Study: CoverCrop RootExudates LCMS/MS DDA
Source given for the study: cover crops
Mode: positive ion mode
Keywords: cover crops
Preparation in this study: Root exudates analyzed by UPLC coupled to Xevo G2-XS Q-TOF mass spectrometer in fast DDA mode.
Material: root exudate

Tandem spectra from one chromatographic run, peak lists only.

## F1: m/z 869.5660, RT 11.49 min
Mass: 89.065, 388.321, 481.275, 570.322, 595.329, 664.938, 738.821, 739.487, 746.887, 785.489, 823.527, 828.994, 840.502, 869.559
Rel. Int.: 24, 8, 8, 6, 6, 6, 11, 8, 11, 13, 6, 7, 8, 100

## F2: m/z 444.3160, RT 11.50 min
Mass: 99.083, 162.989, 165.149, 169.041, 179.108, 194.123, 261.129, 286.197, 291.136, 302.293, 341.003, 343.289, 403.258, 404.301
Rel. Int.: 62, 60, 67, 62, 79, 57, 60, 81, 93, 67, 100, 98, 74, 67

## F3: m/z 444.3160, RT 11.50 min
Mass: 93.069, 123.942, 135.012, 174.130, 206.888, 207.101, 213.087, 305.336, 384.344, 403.222, 403.279, 403.333, 405.240, 427.331
Rel. Int.: 48, 51, 82, 42, 78, 46, 78, 89, 48, 59, 70, 48, 100, 59

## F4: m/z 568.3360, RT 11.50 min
Mass: 87.048, 147.049, 180.102, 221.136, 277.187, 361.289, 375.230, 382.292, 392.342, 399.268, 412.064, 474.443, 534.382, 546.885
Rel. Int.: 22, 20, 38, 19, 28, 20, 27, 38, 23, 21, 21, 35, 100, 25

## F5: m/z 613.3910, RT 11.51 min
Mass: 89.061, 133.088, 141.095, 269.865, 415.250, 426.292, 436.990, 496.450, 545.283, 547.261, 578.435, 594.480, 599.668, 613.400
Rel. Int.: 11, 19, 8, 9, 15, 8, 8, 8, 11, 10, 8, 8, 11, 100

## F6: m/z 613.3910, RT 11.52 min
Mass: 85.106, 133.089, 255.167, 260.167, 273.107, 303.063, 325.157, 361.204, 416.296, 449.289, 484.317, 568.467, 584.455, 613.386
Rel. Int.: 10, 17, 23, 10, 11, 14, 10, 12, 11, 14, 30, 19, 11, 100

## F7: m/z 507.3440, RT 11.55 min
Mass: 107.083, 147.057, 149.093, 155.041, 264.204, 273.087, 277.177, 321.094, 391.123, 426.243, 443.314, 452.257, 468.308, 468.335
Rel. Int.: 42, 44, 42, 49, 44, 51, 45, 42, 42, 47, 55, 82, 55, 100

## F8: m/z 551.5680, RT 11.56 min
Mass: 282.207, 294.305, 298.283, 310.312, 311.312, 311.333, 313.362, 333.146, 383.174, 417.155, 490.319, 490.816, 510.276, 528.353
Rel. Int.: 23, 21, 100, 39, 27, 38, 20, 24, 22, 22, 20, 31, 34, 32

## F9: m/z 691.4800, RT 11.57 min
Mass: 315.208, 323.103, 336.205, 359.102, 368.161, 407.290, 474.147, 477.279, 495.342, 505.883, 595.323, 615.370, 679.396, 684.143
Rel. Int.: 100, 52, 40, 36, 51, 51, 43, 46, 37, 57, 40, 40, 42, 45

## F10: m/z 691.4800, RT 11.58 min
Mass: 130.056, 203.040, 222.145, 229.164, 265.158, 287.094, 382.025, 427.197, 534.325, 547.275, 586.759, 645.524, 650.985, 674.448
Rel. Int.: 33, 39, 37, 36, 26, 28, 54, 26, 43, 37, 100, 33, 41, 36

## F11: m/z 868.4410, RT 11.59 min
Mass: 96.927, 189.102, 616.231, 625.863, 664.217, 695.508, 729.763, 747.367, 777.428, 777.544, 811.451, 825.535, 851.183, 868.441
Rel. Int.: 19, 27, 18, 37, 20, 18, 17, 20, 22, 21, 17, 36, 20, 100

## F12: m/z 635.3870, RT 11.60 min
Mass: 222.135, 239.104, 301.297, 305.152, 364.069, 414.399, 457.100, 489.413, 500.351, 543.361, 561.369, 567.852, 618.492, 635.387
Rel. Int.: 13, 10, 10, 12, 11, 20, 10, 15, 13, 11, 13, 11, 35, 100

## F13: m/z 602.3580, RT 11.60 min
Mass: 232.107, 261.216, 346.135, 362.110, 363.205, 391.121, 397.303, 493.217, 537.393, 544.195, 562.194, 562.235, 584.304, 602.350
Rel. Int.: 40, 52, 46, 31, 68, 37, 34, 47, 52, 47, 49, 39, 32, 100

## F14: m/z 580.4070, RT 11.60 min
Mass: 100.114, 139.924, 158.964, 193.114, 218.042, 245.144, 276.145, 282.283, 283.278, 339.299, 365.204, 539.311, 539.349, 563.394
Rel. Int.: 38, 25, 25, 29, 37, 27, 23, 100, 44, 25, 35, 32, 29, 30

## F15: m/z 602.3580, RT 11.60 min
Mass: 151.155, 204.997, 321.138, 420.335, 444.322, 445.361, 467.271, 467.295, 484.298, 496.040, 545.278, 556.451, 561.390, 566.355
Rel. Int.: 61, 63, 83, 70, 72, 70, 100, 63, 91, 87, 87, 63, 63, 74

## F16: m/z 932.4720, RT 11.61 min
Mass: 101.064, 279.108, 649.663, 774.433, 850.962, 879.097, 880.502, 888.417, 891.424, 895.847, 896.330, 915.482, 916.418, 932.465
Rel. Int.: 3, 3, 4, 4, 6, 4, 8, 3, 6, 4, 10, 3, 3, 100

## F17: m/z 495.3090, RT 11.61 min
Mass: 133.077, 152.105, 161.140, 331.000, 334.161, 360.210, 427.212, 427.234, 428.201, 437.291, 454.313, 455.182, 455.274, 456.352
Rel. Int.: 35, 41, 51, 38, 35, 47, 100, 39, 49, 51, 86, 89, 53, 55

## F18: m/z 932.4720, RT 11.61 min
Mass: 217.154, 239.245, 249.144, 359.223, 437.186, 602.430, 668.204, 837.144, 869.849, 887.572, 896.944, 899.650, 924.476, 932.467
Rel. Int.: 3, 3, 2, 2, 2, 2, 2, 2, 2, 2, 2, 2, 9, 100

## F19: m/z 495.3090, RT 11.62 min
Mass: 142.092, 175.055, 283.171, 318.782, 355.669, 370.028, 414.936, 427.210, 427.335, 428.226, 454.234, 454.304, 455.323, 459.269
Rel. Int.: 19, 15, 21, 23, 26, 15, 15, 100, 37, 15, 16, 15, 17, 17

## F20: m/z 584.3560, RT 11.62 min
Mass: 89.061, 140.063, 226.966, 265.100, 356.304, 372.720, 374.180, 386.974, 397.242, 454.298, 517.135, 517.307, 520.415, 548.408
Rel. Int.: 50, 41, 43, 43, 43, 40, 40, 51, 68, 44, 75, 62, 100, 41

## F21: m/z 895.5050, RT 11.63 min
Mass: 115.113, 283.092, 337.227, 359.197, 663.690, 749.438, 783.577, 800.421, 850.031, 855.414, 863.478, 875.524, 878.693, 895.501
Rel. Int.: 2, 4, 3, 3, 2, 3, 2, 2, 4, 4, 2, 4, 2, 100

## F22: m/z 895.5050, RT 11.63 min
Mass: 353.323, 383.248, 384.216, 453.102, 466.000, 514.241, 598.388, 635.323, 639.118, 701.761, 799.814, 822.129, 855.672, 895.509
Rel. Int.: 3, 4, 3, 3, 3, 3, 5, 3, 3, 3, 6, 3, 3, 100

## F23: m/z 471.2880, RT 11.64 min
Mass: 116.111, 149.061, 207.102, 229.200, 239.148, 304.188, 315.201, 323.234, 387.255, 412.252, 428.732, 430.253, 453.299, 471.286
Rel. Int.: 41, 39, 51, 41, 41, 45, 81, 69, 51, 53, 47, 41, 43, 100

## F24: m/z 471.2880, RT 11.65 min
Mass: 79.056, 83.017, 108.093, 171.009, 177.056, 243.065, 245.150, 247.166, 252.007, 297.046, 388.236, 431.181, 431.238, 431.251
Rel. Int.: 36, 37, 46, 28, 28, 51, 37, 27, 28, 40, 25, 100, 23, 50

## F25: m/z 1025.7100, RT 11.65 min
Mass: 176.129, 351.087, 407.847, 547.855, 563.290, 587.318, 601.435, 645.545, 686.954, 829.766, 864.030, 878.265, 933.218, 996.264
Rel. Int.: 19, 25, 63, 20, 28, 32, 49, 29, 20, 31, 24, 22, 100, 19

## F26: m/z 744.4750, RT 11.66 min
Mass: 140.073, 173.007, 276.133, 389.251, 500.587, 540.886, 603.553, 615.883, 617.242, 657.102, 660.469, 675.177, 678.403, 704.546
Rel. Int.: 59, 62, 82, 100, 79, 56, 62, 92, 54, 90, 85, 67, 77, 64

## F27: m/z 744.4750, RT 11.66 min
Mass: 209.027, 213.115, 329.051, 351.164, 388.892, 438.241, 602.372, 603.446, 615.485, 658.107, 672.044, 680.416, 701.236, 726.104
Rel. Int.: 67, 41, 67, 100, 49, 76, 49, 49, 49, 76, 49, 61, 57, 51

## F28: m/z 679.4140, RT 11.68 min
Mass: 94.071, 107.087, 217.082, 335.228, 400.180, 409.288, 504.795, 508.337, 598.401, 621.315, 633.308, 649.945, 651.835, 679.409
Rel. Int.: 8, 7, 8, 7, 7, 6, 7, 7, 22, 7, 6, 16, 10, 100

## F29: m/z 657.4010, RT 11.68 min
Mass: 147.100, 173.113, 231.158, 247.175, 311.152, 329.188, 330.197, 351.257, 364.998, 387.247, 594.398, 598.031, 612.330, 657.394
Rel. Int.: 29, 17, 20, 33, 20, 26, 30, 20, 54, 22, 46, 60, 25, 100

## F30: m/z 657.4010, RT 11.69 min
Mass: 157.103, 160.963, 256.966, 308.305, 427.212, 460.183, 478.250, 486.197, 531.328, 541.983, 542.974, 623.345, 629.351, 657.408
Rel. Int.: 11, 4, 5, 4, 4, 5, 9, 4, 4, 5, 4, 5, 4, 100

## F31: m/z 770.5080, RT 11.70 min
Mass: 145.093, 151.097, 313.128, 344.258, 353.819, 415.338, 486.874, 488.817, 525.394, 602.460, 647.496, 678.157, 724.740, 770.504
Rel. Int.: 5, 6, 5, 6, 8, 5, 5, 6, 12, 5, 5, 5, 5, 100

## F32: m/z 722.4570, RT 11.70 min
Mass: 139.161, 140.072, 209.114, 268.100, 283.180, 283.221, 371.255, 417.725, 428.203, 605.003, 609.343, 662.100, 706.663, 722.461
Rel. Int.: 27, 7, 7, 6, 8, 8, 6, 7, 7, 8, 9, 6, 10, 100

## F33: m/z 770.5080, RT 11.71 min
Mass: 109.071, 169.099, 184.076, 386.256, 399.765, 430.904, 489.697, 522.379, 551.302, 559.673, 582.288, 646.341, 754.472, 770.512
Rel. Int.: 4, 8, 4, 5, 4, 4, 4, 4, 6, 4, 4, 6, 6, 100

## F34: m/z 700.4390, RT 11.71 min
Mass: 131.114, 197.916, 217.083, 243.977, 333.192, 346.270, 432.193, 545.299, 565.368, 586.780, 629.180, 662.296, 691.456, 700.449
Rel. Int.: 42, 10, 10, 9, 11, 9, 10, 9, 10, 10, 9, 16, 9, 100

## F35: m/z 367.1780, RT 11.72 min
Mass: 83.083, 123.123, 137.064, 145.023, 183.078, 193.125, 211.175, 231.212, 254.087, 265.108, 277.146, 279.127, 281.130, 350.206
Rel. Int.: 30, 43, 35, 30, 41, 51, 30, 36, 48, 64, 41, 100, 49, 53

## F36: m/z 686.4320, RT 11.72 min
Mass: 221.193, 233.178, 240.123, 266.169, 301.078, 302.081, 324.960, 341.150, 515.933, 526.471, 540.408, 573.670, 587.476, 650.402
Rel. Int.: 36, 33, 100, 37, 57, 28, 40, 51, 32, 29, 58, 32, 28, 28

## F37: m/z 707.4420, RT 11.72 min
Mass: 231.148, 331.220, 333.076, 428.258, 457.214, 457.258, 461.227, 573.206, 627.555, 648.405, 661.292, 661.358, 674.380, 707.441
Rel. Int.: 14, 12, 9, 9, 8, 9, 9, 16, 20, 9, 12, 9, 11, 100

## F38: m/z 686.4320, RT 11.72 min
Mass: 117.089, 145.103, 223.213, 296.186, 362.305, 407.266, 409.216, 443.146, 519.522, 522.763, 543.456, 588.362, 603.927, 606.402
Rel. Int.: 100, 74, 61, 92, 61, 58, 58, 66, 66, 92, 68, 61, 66, 76

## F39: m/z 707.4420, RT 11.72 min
Mass: 180.122, 238.130, 403.316, 467.800, 577.824, 609.236, 616.428, 616.451, 646.761, 649.933, 672.813, 678.417, 678.554, 707.434
Rel. Int.: 33, 33, 24, 24, 61, 48, 38, 40, 26, 34, 32, 24, 56, 100

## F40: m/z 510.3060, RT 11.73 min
Mass: 94.072, 111.118, 137.105, 149.019, 207.076, 213.224, 219.201, 297.283, 337.320, 360.252, 461.289, 469.319, 471.332, 487.323
Rel. Int.: 100, 52, 61, 41, 57, 48, 44, 72, 72, 76, 85, 46, 57, 100

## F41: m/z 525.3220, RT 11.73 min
Mass: 167.062, 175.150, 208.905, 228.157, 254.290, 268.188, 363.209, 374.148, 384.382, 444.798, 458.307, 485.316, 485.343, 525.323
Rel. Int.: 12, 11, 11, 21, 17, 11, 10, 14, 11, 10, 11, 10, 10, 100

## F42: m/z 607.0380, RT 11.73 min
Mass: 117.098, 174.033, 255.245, 329.270, 333.164, 380.172, 451.291, 508.381, 523.186, 549.918, 554.240, 568.013, 577.850, 589.443
Rel. Int.: 40, 40, 52, 97, 44, 97, 52, 59, 59, 67, 52, 48, 60, 100

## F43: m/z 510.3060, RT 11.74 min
Mass: 109.096, 109.105, 130.972, 132.114, 149.029, 241.967, 271.850, 295.203, 303.047, 327.092, 327.189, 335.291, 465.330, 473.171
Rel. Int.: 55, 100, 47, 83, 87, 55, 57, 62, 72, 53, 49, 55, 55, 79

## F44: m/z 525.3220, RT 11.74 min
Mass: 89.059, 124.079, 133.090, 243.940, 294.953, 327.210, 365.182, 382.170, 383.184, 385.245, 386.255, 414.231, 485.326, 496.145
Rel. Int.: 59, 32, 89, 43, 36, 47, 29, 28, 34, 39, 33, 89, 100, 28

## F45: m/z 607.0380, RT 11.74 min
Mass: 115.037, 147.122, 153.051, 205.922, 262.998, 276.153, 440.987, 474.247, 506.267, 566.024, 566.387, 567.259, 577.328, 578.331
Rel. Int.: 41, 57, 52, 53, 48, 47, 43, 52, 62, 47, 47, 100, 47, 86

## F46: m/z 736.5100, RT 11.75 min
Mass: 94.070, 172.097, 250.177, 361.249, 492.063, 556.459, 557.468, 574.475, 638.484, 662.440, 676.486, 688.532, 706.418, 714.432
Rel. Int.: 26, 24, 25, 27, 27, 53, 100, 52, 35, 24, 28, 35, 35, 24

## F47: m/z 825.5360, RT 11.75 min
Mass: 100.081, 107.965, 271.232, 315.916, 442.269, 479.243, 554.317, 667.330, 710.488, 767.523, 780.499, 789.454, 822.054, 825.536
Rel. Int.: 9, 6, 7, 6, 7, 9, 9, 15, 6, 6, 11, 6, 7, 100

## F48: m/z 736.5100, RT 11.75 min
Mass: 208.113, 427.197, 458.294, 500.771, 511.320, 520.980, 538.458, 556.459, 557.465, 574.481, 591.381, 654.290, 688.426, 691.414
Rel. Int.: 10, 10, 11, 9, 10, 14, 10, 100, 43, 15, 16, 15, 15, 9

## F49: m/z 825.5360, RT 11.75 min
Mass: 345.982, 405.129, 430.100, 511.137, 577.369, 589.470, 592.863, 596.268, 687.450, 706.124, 707.386, 747.731, 776.703, 825.542
Rel. Int.: 4, 4, 11, 4, 5, 5, 8, 5, 5, 5, 5, 6, 6, 100

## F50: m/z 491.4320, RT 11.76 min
Mass: 112.112, 149.131, 154.131, 179.042, 182.185, 192.147, 206.006, 207.043, 210.185, 211.189, 227.210, 317.197, 379.977, 474.434
Rel. Int.: 7, 7, 7, 7, 7, 8, 6, 7, 100, 19, 12, 8, 6, 18

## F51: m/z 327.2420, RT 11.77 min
Mass: 67.052, 83.088, 90.084, 104.085, 109.077, 109.099, 121.100, 171.019, 187.178, 204.139, 225.172, 285.304, 286.305, 292.215
Rel. Int.: 15, 6, 11, 6, 6, 10, 6, 7, 7, 12, 10, 6, 100, 11

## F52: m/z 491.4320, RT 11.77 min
Mass: 97.098, 163.087, 210.181, 210.191, 211.186, 211.196, 224.942, 225.094, 227.222, 300.904, 338.197, 434.313, 448.248, 491.431
Rel. Int.: 7, 13, 39, 100, 28, 10, 10, 8, 12, 7, 8, 15, 10, 8

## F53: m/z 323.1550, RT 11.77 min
Mass: 71.086, 102.084, 173.010, 190.177, 200.210, 235.018, 235.136, 239.163, 241.236, 242.232, 281.049, 283.253, 284.293, 284.310
Rel. Int.: 13, 8, 8, 9, 13, 10, 7, 10, 8, 7, 7, 19, 100, 23

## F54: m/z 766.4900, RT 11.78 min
Mass: 205.055, 211.204, 368.154, 390.210, 490.314, 519.055, 563.145, 585.880, 597.344, 649.408, 698.422, 707.498, 727.357, 766.498
Rel. Int.: 15, 12, 17, 14, 14, 12, 12, 13, 14, 12, 27, 13, 19, 100

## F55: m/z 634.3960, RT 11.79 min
Mass: 85.041, 131.091, 324.200, 349.248, 367.272, 377.026, 377.244, 421.881, 447.201, 532.850, 545.263, 554.867, 599.713, 610.862
Rel. Int.: 65, 68, 81, 65, 59, 57, 76, 62, 100, 81, 84, 65, 68, 70

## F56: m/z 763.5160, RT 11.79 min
Mass: 150.097, 184.097, 201.125, 265.165, 398.212, 436.854, 485.310, 486.358, 665.464, 668.346, 679.406, 700.406, 717.355, 763.519
Rel. Int.: 7, 7, 6, 6, 5, 6, 5, 5, 5, 6, 5, 9, 5, 100

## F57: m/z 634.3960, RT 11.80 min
Mass: 116.083, 229.049, 235.096, 241.224, 276.084, 363.164, 369.312, 459.386, 514.398, 551.156, 587.466, 596.247, 599.335, 634.402
Rel. Int.: 6, 6, 9, 6, 6, 7, 7, 11, 9, 8, 6, 6, 15, 100

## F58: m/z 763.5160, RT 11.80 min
Mass: 221.146, 224.114, 305.264, 417.092, 451.162, 453.804, 547.294, 635.402, 643.407, 678.458, 690.483, 741.515, 756.036, 763.520
Rel. Int.: 5, 4, 6, 4, 4, 4, 5, 5, 4, 5, 9, 16, 5, 100

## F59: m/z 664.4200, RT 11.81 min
Mass: 176.034, 192.108, 250.183, 281.254, 309.272, 360.268, 374.159, 392.947, 424.250, 460.864, 525.327, 579.292, 645.442, 647.392
Rel. Int.: 54, 61, 100, 34, 37, 37, 33, 31, 57, 44, 34, 51, 34, 34

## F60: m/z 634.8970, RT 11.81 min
Mass: 173.128, 281.252, 347.150, 374.867, 383.207, 417.251, 454.418, 535.310, 545.464, 590.388, 595.369, 605.924, 608.316, 634.896
Rel. Int.: 61, 59, 78, 78, 59, 61, 59, 59, 80, 71, 66, 66, 71, 100
